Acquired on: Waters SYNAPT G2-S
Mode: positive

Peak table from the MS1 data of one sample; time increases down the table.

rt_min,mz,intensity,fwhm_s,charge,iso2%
11.61,266.208,2.8e2,1,-,-
11.61,1054.360,2.2e2,2,-,-
11.61,59.061,2.5e2,1,-,-
11.61,461.321,2.3e2,12,-,-
11.62,283.261,4.4e2,1,-,-
11.62,515.347,4.0e2,6,-,-
11.62,632.637,2.6e2,8,-,-
11.62,325.214,2.3e2,3,-,-
11.62,170.096,2.3e2,3,-,-
11.62,511.686,3.8e2,2,-,-
11.62,228.269,3.8e2,4,-,-
11.62,355.286,2.4e2,3,-,-
11.62,467.199,4.1e2,2,-,-
11.62,279.230,3.1e2,2,-,-
11.62,460.178,2.2e2,2,-,-
11.62,266.210,2.2e2,1,-,-
11.63,515.679,2.8e2,1,-,-
11.63,599.506,2.7e2,5,-,-
11.63,321.240,2.3e2,6,-,-
11.63,409.285,4.0e2,3,-,-
11.63,332.330,3.4e2,1,-,-
11.63,280.263,2.4e2,3,-,-
11.63,319.227,2.3e2,1,-,-
11.63,1055.352,2.2e2,9,-,-
11.63,187.145,3.2e2,5,-,-
11.63,415.152,2.3e2,2,-,-
11.64,421.224,5.0e2,5,-,-
11.64,342.272,3.1e2,7,-,-
11.64,194.117,2.8e2,2,-,-
11.64,105.034,2.8e2,4,-,-
11.64,1021.361,3.7e2,1,1,-
11.64,350.254,2.9e2,1,-,-
11.65,371.164,2.9e2,6,-,-
11.65,441.297,2.3e2,9,-,-
11.65,269.268,2.2e2,2,-,-
11.65,320.293,2.7e2,1,-,-
11.65,421.330,2.6e2,6,-,-
11.65,508.002,2.6e2,5,-,-
11.66,380.336,4.5e2,3,-,-
11.70,360.363,2.4e2,5,-,-
11.71,524.305,4.5e2,8,-,-
11.71,465.251,3.3e2,8,-,-
11.71,386.296,3.7e2,2,-,-
11.71,301.075,2.2e2,7,-,-
11.72,559.373,2.8e2,4,-,-
11.72,279.232,2.9e2,19,-,-
11.73,258.282,3.7e2,1,-,-
11.73,539.278,2.7e2,8,-,-
11.73,505.202,2.4e2,6,-,-
11.73,399.361,4.1e2,2,-,-
11.73,401.266,4.1e2,11,-,-
11.73,595.318,4.7e2,9,-,-
11.73,133.086,3.9e2,6,-,-
11.73,411.298,3.4e2,2,-,-
11.74,428.040,3.8e2,1,-,-
11.74,346.310,3.8e2,2,-,-
11.74,327.076,3.2e2,1,-,-
11.74,194.120,2.5e2,2,-,-
11.74,332.330,3.6e2,7,-,-
11.74,583.300,2.6e2,2,-,-
11.74,1021.370,3.2e2,1,-,-
11.74,528.181,2.5e2,3,-,-
11.75,519.178,4.0e2,3,-,-
11.75,285.289,2.8e2,1,-,-
11.75,197.130,2.2e2,3,-,-
11.75,504.207,4.3e2,2,-,-
11.75,319.223,3.1e2,3,-,-
11.75,325.214,2.7e2,4,-,-
11.75,503.680,4.6e2,1,-,-
11.75,327.079,3.9e2,2,-,-
11.75,342.271,2.8e2,3,-,-
11.75,603.400,2.6e2,4,-,-
11.75,297.296,2.5e2,2,-,-
11.75,618.616,2.5e2,1,-,-
11.76,305.304,3.7e2,4,-,-
11.76,365.137,2.9e2,4,-,-
11.76,241.237,2.9e2,2,-,-
11.76,408.368,2.1e2,5,-,-
11.76,428.036,3.6e2,2,-,-
11.76,563.207,3.1e2,2,-,-
11.76,400.362,2.6e2,3,-,-
11.77,89.061,4.5e2,3,-,-
11.77,103.076,2.2e2,3,-,-
11.78,445.293,4.7e2,13,-,-
11.78,599.504,4.1e2,2,-,-
11.78,408.346,4.1e2,2,-,-
11.78,371.324,3.6e2,2,-,-
11.78,583.303,3.0e2,2,-,-
11.78,459.182,4.9e2,3,-,-
11.78,285.336,3.5e2,3,-,-
11.78,371.163,3.5e2,11,-,-
11.78,551.294,3.5e2,4,-,-
11.79,511.183,3.6e2,2,-,-
11.79,321.241,2.8e2,4,-,-
11.79,459.172,2.5e2,2,-,-
11.79,175.132,3.5e2,3,-,-
11.79,346.314,3.9e2,2,-,-
11.79,194.118,2.7e2,3,-,-
11.80,329.253,3.3e2,2,-,-
11.80,768.126,4.2e2,1,-,-
